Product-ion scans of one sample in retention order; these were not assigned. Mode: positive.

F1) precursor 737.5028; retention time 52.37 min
strong (>30%): 737.504
medium (5-30%): 66.972 184.074
weak (<5%): 59.050 59.987 80.948 90.977 101.937 111.103 168.079

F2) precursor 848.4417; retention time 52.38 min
strong (>30%): 86.097 291.993 464.313 498.297
medium (5-30%): 59.050 90.977 93.919 125.000 181.026 184.074 236.984 248.003 297.714 310.003 405.240 499.301 501.139 560.209 561.212 670.123 793.184
weak (<5%): 66.056 170.992

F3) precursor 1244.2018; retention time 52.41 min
strong (>30%): 519.852 521.850 613.770 614.775 615.771 639.753 641.750 659.759
medium (5-30%): 444.764 517.853 518.857 520.850 522.850 523.848 572.672 574.674 600.685 616.769 640.753 642.749 657.761 658.767
weak (<5%): 86.097 90.977 104.108 442.764 446.766 485.829 501.839 503.839 546.676 573.674 597.756 612.776 618.699 660.756

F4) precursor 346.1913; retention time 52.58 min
strong (>30%): 284.258 346.192
medium (5-30%): 212.872 255.156 266.247 270.877 272.873 273.167 274.871 285.262 287.147 338.801
weak (<5%): 57.071 69.070 81.070 83.086 90.977 95.086 97.101 98.984 109.101 121.101 135.117 208.877 210.874 229.105 253.020 276.801 279.232 343.161

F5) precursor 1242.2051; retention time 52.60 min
strong (>30%): 519.852 521.850 611.774 613.773 639.752 657.763
medium (5-30%): 104.107 442.769 517.855 520.851 570.677 572.672 598.687 612.778 614.775 637.757 638.755 640.751 655.760 656.767
weak (<5%): 86.097 90.977 407.848 440.769 444.766 475.866 481.826 501.842 503.836 515.856 518.850 560.347 616.700 629.770 658.759 821.549

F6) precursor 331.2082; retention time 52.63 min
strong (>30%): 269.267 331.209
medium (5-30%): 98.985 258.877 268.263 270.270 284.856 302.867
weak (<5%): 240.866 303.868

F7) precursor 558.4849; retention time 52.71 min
strong (>30%): 59.050 558.486
medium (5-30%): 117.091
weak (<5%): 57.034 57.070 71.086 83.086 89.060 99.081 115.076 175.132 180.223 188.773 362.782 364.780 405.029

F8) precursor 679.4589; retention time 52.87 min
strong (>30%): 184.073 679.460
medium (5-30%): 90.977
weak (<5%): 59.050 60.045 71.086 81.071 85.029 86.096 89.060 185.077 231.823 263.176 345.819 506.796

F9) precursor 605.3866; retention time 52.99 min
strong (>30%): 605.387
weak (<5%): 54.974 59.050 80.948 90.977 99.990 324.008 594.477

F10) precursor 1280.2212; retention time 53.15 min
strong (>30%): 519.852 611.774 613.773 639.752 657.763
medium (5-30%): 517.853 520.852 521.851 572.674 598.688 612.774 614.771 637.754 638.754 640.749 655.764 656.767
weak (<5%): 104.107 440.765 442.769 444.766 501.838 503.836 518.854 570.676 596.697 616.701 629.771 658.771 875.448

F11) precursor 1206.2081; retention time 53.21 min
strong (>30%): 519.850 521.850 613.773 637.754 639.751 657.762
medium (5-30%): 442.768 503.840 517.853 520.851 572.675 598.686 611.775 612.779 614.777 638.758 656.764
weak (<5%): 86.096 90.977 104.107 419.205 440.770 444.766 486.940 501.844 515.854 518.856 570.671 595.760 639.648 640.750 655.765 658.757 966.397 998.378 1162.988

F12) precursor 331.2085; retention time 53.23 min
strong (>30%): 269.266 331.209
medium (5-30%): 98.984 258.877 268.263 270.270 284.856 302.867
weak (<5%): 240.866 303.868

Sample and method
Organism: Vulcanidas insolatus
Acquired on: Q Exactive
Preparation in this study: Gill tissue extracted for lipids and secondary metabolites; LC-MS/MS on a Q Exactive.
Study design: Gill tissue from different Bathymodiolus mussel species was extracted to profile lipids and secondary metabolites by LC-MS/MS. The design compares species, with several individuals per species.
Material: gill tissue
Dataset: Bathymodiolus comp
Keywords: metabolomics
